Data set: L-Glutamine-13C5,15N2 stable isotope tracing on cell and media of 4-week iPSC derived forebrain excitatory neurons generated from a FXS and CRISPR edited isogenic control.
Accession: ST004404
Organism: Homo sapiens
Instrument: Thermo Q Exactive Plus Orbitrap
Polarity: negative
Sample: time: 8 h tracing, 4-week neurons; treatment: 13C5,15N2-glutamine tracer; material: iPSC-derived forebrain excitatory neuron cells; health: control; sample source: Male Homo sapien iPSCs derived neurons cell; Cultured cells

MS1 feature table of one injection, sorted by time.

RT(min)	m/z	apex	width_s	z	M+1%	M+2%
10.84	96.968	2.8e5	4	-	-	-
10.84	136.939	1.5e5	19	-	-	-
10.84	96.990	1.0e5	6	-	-	-
10.84	216.897	9.6e4	13	-	-	-
10.84	132.039	8.8e4	25	-	-	-
10.84	238.879	8.5e4	16	-	-	-
10.84	123.030	7.7e4	29	-	-	-
10.84	76.003	7.1e4	6	-	-	-
10.84	162.055	7.0e4	73	-	-	-
10.84	358.841	6.5e4	14	-	-	-
10.86	173.008	1.4e5	25	-	-	-
10.86	176.932	1.3e5	17	-	-	-
10.86	207.014	1.1e5	12	-	-	-
10.86	336.847	6.4e4	13	-	-	-
10.87	405.119	1.0e5	10	-	-	-
10.89	129.018	1.7e5	33	-	-	-
10.89	270.926	1.7e5	6	-	-	-
10.89	111.008	1.6e5	10	-	-	-
10.89	348.903	1.2e5	4	-	-	-
10.89	260.873	9.4e4	6	-	-	-
10.89	330.893	8.0e4	3	-	-	-
10.89	253.914	7.5e4	5	-	-	-
10.89	254.911	6.6e4	5	-	-	-
10.89	119.034	6.3e4	12	-	-	-
10.89	427.100	1.1e5	10	1	21	-
10.91	390.982	3.1e5	4	1	11	4
10.91	158.934	2.0e5	13	-	-	-
10.91	176.002	1.3e5	4	-	-	-
10.91	389.986	8.5e4	4	-	-	-
10.91	140.071	7.2e4	19	-	-	-
10.91	311.169	2.6e5	121	1	22	3
10.91	325.185	2.6e5	116	1	19	-
10.91	265.148	1.2e5	113	1	10	-
10.91	288.950	9.0e4	6	-	-	-
10.93	406.903	1.4e5	6	1	22	7
10.93	297.153	1.1e5	19	-	-	-
10.93	199.073	9.8e4	33	-	-	-
10.93	339.200	8.8e4	116	-	-	-
10.93	139.006	6.5e4	13	-	-	-
10.93	189.041	6.4e4	28	-	-	-
10.93	192.077	5.8e4	14	-	-	-
10.96	170.996	2.0e5	281	-	-	-
10.98	120.019	1.9e5	22	-	-	-
10.98	117.020	1.4e5	20	-	-	-
10.98	135.030	1.2e5	7	-	-	-
10.98	162.078	1.2e5	35	-	-	-
10.98	76.003	8.1e4	7	-	-	-
10.98	94.040	7.7e4	22	-	-	-
10.98	219.088	6.8e4	28	-	-	-
10.98	123.030	6.6e4	7	-	-	-
10.98	125.071	6.4e4	71	-	-	-
10.98	187.073	6.2e4	7	-	-	-
11.01	217.119	2.0e5	16	-	-	-
11.01	94.003	1.7e5	9	-	-	-
11.01	104.024	1.1e5	7	-	-	-
11.01	176.057	9.6e4	26	-	-	-
11.01	84.019	9.0e4	7	-	-	-
11.01	115.014	8.8e4	13	-	-	-
11.01	215.093	8.1e4	28	-	-	-
11.01	141.030	8.0e4	54	-	-	-
11.01	172.070	7.4e4	17	-	-	-
11.01	126.019	7.1e4	42	-	-	-
11.01	220.084	6.9e4	10	-	-	-
11.01	180.041	6.3e4	7	-	-	-
11.03	239.101	2.5e5	17	1	8	-
11.03	427.136	8.9e4	12	1	12	-
11.06	235.953	7.5e4	12	-	-	-
11.08	147.030	1.5e5	20	-	-	-
11.08	226.073	1.2e5	15	-	-	-
11.08	155.035	1.2e5	22	-	-	-
11.08	143.035	1.1e5	7	-	-	-
11.08	217.073	8.4e4	26	-	-	-
11.08	218.068	7.3e4	28	-	-	-
11.08	241.084	9.7e4	28	-	-	-
11.10	117.045	8.2e4	28	-	-	-
11.10	170.046	7.4e4	33	-	-	-
11.10	144.019	7.2e4	13	-	-	-
11.10	104.034	6.7e4	68	-	-	-
11.10	212.057	5.9e4	22	-	-	-
11.20	135.030	1.1e5	4	-	-	-
11.20	182.046	9.0e4	22	-	-	-
11.20	143.035	8.3e4	7	-	-	-
11.20	313.931	7.2e4	10	1	5	-
11.20	76.003	7.0e4	9	-	-	-
11.20	104.024	6.6e4	12	-	-	-
11.20	106.048	6.1e4	10	-	-	-
11.20	123.030	5.7e4	12	-	-	-
11.27	109.076	5.8e4	41	-	-	-
11.30	232.925	2.6e5	126	-	-	-
11.30	135.030	9.8e4	7	-	-	-
11.32	143.035	7.0e4	13	-	-	-
11.32	82.945	5.6e4	26	-	-	-
11.37	188.939	6.6e4	88	-	-	-
11.39	156.942	1.0e5	90	-	-	-
11.42	140.071	6.1e4	74	-	-	-
11.42	119.034	5.7e4	44	-	-	-
11.44	155.946	7.7e4	130	-	-	-
11.44	135.970	6.5e4	127	-	-	-
11.47	96.968	3.0e5	130	-	-	-
11.47	84.027	6.6e4	10	-	-	-
11.49	218.104	5.8e4	28	-	-	-
11.52	225.089	1.5e5	7	1	3	-
11.52	122.966	1.4e5	91	-	-	-
11.52	143.035	8.9e4	25	-	-	-
11.52	164.065	6.7e4	9	-	-	-
11.52	197.083	6.1e4	26	-	-	-
11.52	92.032	5.6e4	28	-	-	-
11.54	106.980	6.6e4	26	-	-	-
11.56	131.081	2.4e5	20	-	-	-
11.56	194.939	7.7e4	91	-	-	-
11.59	90.026	7.7e4	175	-	-	-
11.59	96.984	5.6e4	99	-	-	-
11.66	148.062	7.7e4	26	-	-	-
11.66	131.070	6.3e4	71	-	-	-
11.73	244.906	6.7e4	77	-	-	-
11.73	192.066	5.7e4	7	-	-	-
11.73	151.075	5.7e4	57	-	-	-
11.76	160.892	6.9e4	32	-	-	-
11.78	76.003	1.2e5	10	-	-	-
11.78	135.030	1.1e5	7	-	-	-
11.78	318.849	1.0e5	35	-	-	-
11.78	162.893	9.8e4	35	-	-	-
11.78	115.014	7.1e4	7	-	-	-
11.78	94.040	7.1e4	7	-	-	-
11.78	84.019	7.0e4	12	-	-	-
11.79	236.870	2.6e5	36	-	-	-
11.81	237.871	4.1e5	39	-	-	-
11.81	234.872	4.0e5	34	-	-	-
11.81	242.873	2.7e5	36	-	-	-
11.81	239.871	2.5e5	33	-	-	-
11.81	316.848	8.2e4	32	-	-	-
11.83	315.849	8.0e4	35	-	-	-
11.83	312.850	6.0e4	38	-	-	-
11.85	159.893	6.4e4	31	-	-	-
11.90	228.932	1.8e5	81	-	-	-
11.90	246.930	1.1e5	75	-	-	-
11.93	135.030	8.5e4	7	-	-	-
11.93	155.035	8.5e4	6	-	-	-
11.93	219.088	7.3e4	35	-	-	-
11.95	180.957	2.2e5	83	1	15	-
11.95	140.965	1.2e5	88	-	-	-
11.95	178.933	6.7e4	81	-	-	-
11.98	162.959	3.3e5	88	-	-	-
11.98	268.925	5.6e4	68	-	-	-
12.00	74.992	2.3e5	80	-	-	-
12.10	153.066	1.3e5	22	-	-	-
12.10	155.035	5.9e4	9	-	-	-
12.12	170.942	2.1e5	10	-	-	-
12.17	174.954	1.5e5	276	-	-	-
12.17	76.003	9.2e4	6	-	-	-
12.22	249.145	2.2e5	25	-	-	-
12.24	211.106	1.6e5	22	-	-	-
12.24	126.904	6.5e4	123	-	-	-
12.24	183.113	6.0e4	25	-	-	-
12.26	289.126	6.0e4	16	-	-	-
12.29	285.123	1.3e5	27	-	-	-
12.29	171.113	9.9e4	30	-	-	-
12.31	159.113	2.3e5	26	-	-	-
12.31	135.029	6.8e4	23	-	-	-
12.34	74.992	2.1e5	32	-	-	-
12.34	165.018	9.2e4	42	-	-	-
12.34	80.010	8.4e4	130	-	-	-
12.36	135.030	6.2e4	23	-	-	-
12.36	79.029	5.7e4	6	-	-	-
12.38	137.046	6.9e4	25	-	-	-
12.38	104.024	5.9e4	23	-	-	-
12.41	209.009	1.4e5	17	-	-	-
12.43	195.051	9.7e4	110	-	-	-
12.43	97.028	6.2e4	152	-	-	-
12.48	155.065	6.6e4	26	-	-	-
12.48	115.014	6.5e4	13	-	-	-
12.48	198.954	5.9e4	119	-	-	-
12.50	265.057	1.3e5	20	-	-	-
12.50	229.080	5.7e4	6	-	-	-
12.53	203.088	2.3e5	30	-	-	-
12.53	118.050	1.8e5	166	-	-	-
12.53	221.154	1.6e5	104	-	-	-
12.53	191.019	1.5e5	73	-	-	-
12.53	321.167	1.5e5	15	-	-	-
12.53	320.064	9.1e4	19	-	-	-
12.53	238.128	7.7e4	48	-	-	-
12.53	104.034	7.4e4	38	-	-	-
12.53	218.104	6.3e4	26	-	-	-
12.53	321.060	6.0e4	18	-	-	-
12.55	169.097	4.6e5	66	-	-	-
12.55	152.072	2.1e5	72	-	-	-
12.55	228.089	1.9e5	4	1	21	-
12.55	291.055	1.8e5	24	-	-	-
12.55	117.019	1.8e5	6	-	-	-
12.55	411.199	1.3e5	20	1	27	-
12.55	230.105	1.2e5	8	-	-	-
12.55	185.046	1.1e5	10	-	-	-
12.55	236.105	1.1e5	50	-	-	-
12.55	135.030	1.1e5	6	-	-	-
12.55	217.073	1.1e5	9	-	-	-
12.55	143.035	1.0e5	19	-	-	-
12.55	240.089	9.4e4	4	-	-	-
12.55	115.029	9.2e4	10	-	-	-
12.55	188.093	9.0e4	6	-	-	-
12.55	230.068	8.4e4	5	-	-	-
12.55	257.116	7.2e4	4	-	-	-
12.55	227.105	6.9e4	4	-	-	-
12.55	189.041	6.9e4	9	-	-	-
12.55	245.079	6.6e4	16	-	-	-
12.55	170.081	6.5e4	119	-	-	-
12.55	231.089	6.3e4	4	-	-	-
12.55	234.100	6.3e4	4	-	-	-
12.55	259.095	5.7e4	9	-	-	-
12.55	271.095	5.7e4	6	-	-	-
12.56	294.179	1.6e5	85	-	-	-
12.58	325.162	1.9e5	19	-	-	-
12.58	353.179	1.6e5	14	1	17	-
12.58	146.965	7.7e4	23	-	-	-
12.58	308.155	6.8e4	19	-	-	-
12.58	331.184	1.7e5	19	1	25	23
12.58	230.076	1.2e5	28	-	-	-
12.60	146.094	2.2e5	19	-	-	-
12.60	151.117	2.0e5	17	-	-	-
12.60	419.151	8.3e4	19	1	16	-
12.60	411.169	8.2e4	22	1	17	12
12.62	251.063	1.0e5	22	-	-	-
12.62	219.066	8.5e4	29	-	-	-
12.62	145.086	8.3e4	22	-	-	-
12.63	371.177	1.1e5	19	-	-	-
12.65	474.195	6.9e4	20	-	-	-
12.65	459.143	6.5e4	19	-	-	-
12.67	109.076	7.3e4	64	-	-	-
12.70	185.111	6.1e4	17	-	-	-
12.72	243.081	1.5e5	29	-	-	-
12.72	283.074	8.0e4	29	-	-	-
12.72	357.027	5.7e4	29	-	-	-
12.74	104.034	6.2e4	35	-	-	-
12.77	99.925	6.6e4	23	-	-	-
12.77	101.034	5.7e4	36	-	-	-
12.79	195.905	2.4e5	13	-	-	-
12.79	272.884	1.6e5	12	-	-	-
12.79	114.933	8.8e4	17	-	-	-
12.79	93.000	6.5e4	174	-	-	-
12.79	174.041	6.2e4	6	-	-	-
12.79	143.915	6.2e4	13	-	-	-
12.79	163.051	5.9e4	7	-	-	-
12.80	228.932	6.8e4	16	-	-	-
12.82	117.928	1.8e5	17	-	-	-
12.82	192.911	9.3e4	10	-	-	-
12.82	180.957	7.8e4	20	-	-	-
12.82	140.965	6.8e4	19	-	-	-
12.82	156.943	6.4e4	16	-	-	-
12.82	118.926	5.8e4	13	-	-	-
12.84	196.903	5.7e4	13	-	-	-
12.87	76.987	6.3e4	7	-	-	-
12.87	84.027	5.9e4	12	-	-	-
12.89	228.089	3.1e5	4	-	-	-
12.89	117.019	2.8e5	7	-	-	-
12.89	135.030	2.4e5	6	-	-	-
12.89	225.089	2.3e5	4	-	-	-
12.89	143.035	2.0e5	4	-	-	-
12.89	232.084	1.8e5	3	-	-	-
12.89	255.100	1.8e5	4	-	-	-
12.89	229.084	1.6e5	3	-	-	-
12.89	239.105	1.4e5	4	-	-	-
12.89	118.004	1.4e5	13	-	-	-
12.89	230.068	1.2e5	5	-	-	-
12.89	246.100	1.1e5	4	-	-	-
12.89	146.046	1.1e5	9	-	-	-
12.89	115.014	1.0e5	10	-	-	-
12.89	257.116	9.8e4	5	-	-	-
12.89	180.041	9.8e4	12	-	-	-
12.89	119.043	9.7e4	7	-	-	-
12.89	135.038	9.7e4	7	-	-	-
12.89	227.069	9.4e4	3	-	-	-
12.89	252.100	9.2e4	4	-	-	-
12.89	106.048	9.2e4	6	-	-	-
12.89	266.116	9.0e4	4	-	-	-
12.89	294.111	8.7e4	3	-	-	-
12.89	136.014	8.5e4	13	-	-	-
12.89	227.105	8.2e4	3	-	-	-
12.89	242.069	8.2e4	4	-	-	-
12.89	119.034	8.2e4	10	-	-	-
12.89	231.100	8.1e4	4	-	-	-
12.89	264.101	7.8e4	4	-	-	-
12.89	221.068	7.7e4	4	-	-	-
12.89	108.032	7.7e4	6	-	-	-
12.89	273.111	7.2e4	6	-	-	-
12.89	222.078	6.9e4	6	-	-	-
12.89	127.014	6.7e4	9	-	-	-
12.89	268.096	6.7e4	4	-	-	-
12.89	269.080	6.6e4	4	-	-	-
12.89	226.085	6.6e4	4	-	-	-
12.89	240.100	6.4e4	4	-	-	-
12.89	227.093	6.2e4	4	-	-	-
12.89	278.116	6.2e4	4	-	-	-
12.89	279.100	6.2e4	4	-	-	-
12.89	233.068	6.1e4	4	-	-	-
12.89	92.013	5.9e4	10	-	-	-
12.89	252.090	5.9e4	4	-	-	-
12.89	281.116	5.7e4	4	-	-	-
12.91	341.192	3.7e5	12	-	-	-
12.94	173.094	5.9e4	12	-	-	-
12.96	90.026	5.8e4	32	-	-	-
12.99	117.019	2.1e5	9	-	-	-
12.99	135.030	1.7e5	6	-	-	-
12.99	172.070	7.9e4	14	-	-	-
13.01	143.035	1.4e5	9	-	-	-
13.01	197.083	9.6e4	13	-	-	-
13.01	215.057	9.5e4	10	-	-	-
13.01	227.068	9.0e4	4	-	-	-
13.01	182.056	8.3e4	19	-	-	-
13.01	158.054	8.2e4	7	-	-	-
13.01	119.035	8.1e4	11	-	-	-
13.01	97.003	7.9e4	6	-	-	-
13.01	123.038	7.4e4	7	-	-	-
13.01	217.084	7.4e4	6	-	-	-
13.01	84.027	6.5e4	9	-	-	-
13.01	256.084	6.4e4	7	-	-	-
13.01	164.065	6.1e4	6	-	-	-
13.01	227.094	5.9e4	4	-	-	-
13.01	217.119	5.8e4	16	-	-	-
13.01	207.052	5.7e4	7	-	-	-
13.03	370.203	2.8e5	18	1	13	-
13.03	308.155	1.1e5	24	-	-	-
13.03	229.062	9.3e4	25	-	-	-
13.03	211.060	9.0e4	24	-	-	-
13.03	151.039	5.9e4	10	-	-	-
13.03	347.070	5.8e4	19	-	-	-
13.04	391.181	2.6e5	23	1	13	-
13.04	384.193	9.5e4	21	1	12	-
13.06	156.077	4.1e5	22	-	-	-
13.06	179.124	1.7e5	20	-	-	-
13.06	258.082	1.6e5	29	-	-	-
13.08	521.329	4.4e5	14	1	25	3
13.08	347.216	4.3e5	15	1	14	-
13.08	178.059	4.2e5	29	-	-	-
13.08	174.101	2.5e5	22	-	-	-
13.08	565.294	2.1e5	17	-	-	-
13.08	515.221	1.1e5	20	-	-	-
13.08	695.441	1.1e5	11	1	33	-
13.08	385.173	7.7e4	19	-	-	-
13.08	196.089	7.6e4	22	-	-	-
13.08	185.111	5.9e4	12	-	-	-
13.09	543.297	8.0e4	17	1	45	19
13.09	587.276	6.6e4	22	-	-	-
13.10	117.020	2.6e5	6	-	-	-
13.10	293.063	9.0e4	30	-	-	-
13.10	109.003	7.8e4	9	-	-	-
13.10	341.109	7.3e4	29	-	-	-
13.10	151.075	5.7e4	14	-	-	-
13.10	316.116	5.7e4	20	-	-	-
13.10	72.992	5.6e4	10	-	-	-
13.13	226.073	2.2e5	4	-	-	-
13.13	169.051	2.1e5	7	-	-	-
13.13	255.100	1.9e5	7	-	-	-
13.13	143.035	1.8e5	9	-	-	-
13.13	244.084	1.7e5	4	-	-	-
13.13	230.068	1.4e5	4	-	-	-
13.13	215.057	1.3e5	6	-	-	-
13.13	132.039	1.2e5	7	-	-	-
13.13	220.084	1.1e5	4	-	-	-
13.13	188.046	1.1e5	6	-	-	-
13.13	229.073	1.0e5	3	-	-	-
13.13	182.056	1.0e5	7	-	-	-
13.13	186.067	9.9e4	13	-	-	-
13.13	131.043	9.7e4	17	-	-	-
13.13	187.073	9.7e4	6	-	-	-
13.13	188.082	9.7e4	19	-	-	-
13.13	234.100	9.6e4	3	-	-	-
13.13	180.041	9.1e4	7	-	-	-
13.13	108.032	9.0e4	23	-	-	-
13.13	194.057	9.0e4	7	-	-	-
13.13	245.079	8.1e4	4	-	-	-
13.13	266.116	7.9e4	6	-	-	-
13.13	227.104	7.8e4	6	-	-	-
13.13	238.073	7.5e4	4	-	-	-
13.13	285.111	7.5e4	6	-	-	-
13.13	242.068	7.2e4	7	-	-	-
13.13	233.068	7.0e4	4	-	-	-
13.13	149.071	6.9e4	20	-	-	-
13.13	222.078	6.9e4	5	-	-	-
13.13	123.067	6.8e4	9	-	-	-
13.13	254.105	6.8e4	13	-	-	-
13.13	278.116	6.7e4	4	-	-	-
13.13	269.080	6.6e4	4	-	-	-
13.13	109.076	6.5e4	22	-	-	-
13.13	167.045	6.5e4	12	-	-	-
13.13	227.093	6.4e4	4	-	-	-
13.13	97.028	6.2e4	11	-	-	-
13.13	241.092	5.7e4	29	-	-	-
13.15	235.079	3.0e5	40	1	9	-
13.15	213.084	1.7e5	32	-	-	-
13.15	391.168	9.4e4	25	-	-	-
13.18	117.019	1.9e5	6	-	-	-
13.20	413.162	7.5e4	27	-	-	-
13.22	253.077	1.3e5	40	-	-	-
13.22	404.105	6.0e4	42	-	-	-
13.25	131.070	6.8e4	55	-	-	-
13.25	101.034	5.9e4	7	-	-	-
13.27	117.020	3.2e5	6	-	-	-
13.27	89.013	2.4e5	62	-	-	-
13.27	218.068	1.5e5	68	-	-	-
13.27	115.029	1.3e5	68	-	-	-
13.27	188.094	1.1e5	56	-	-	-
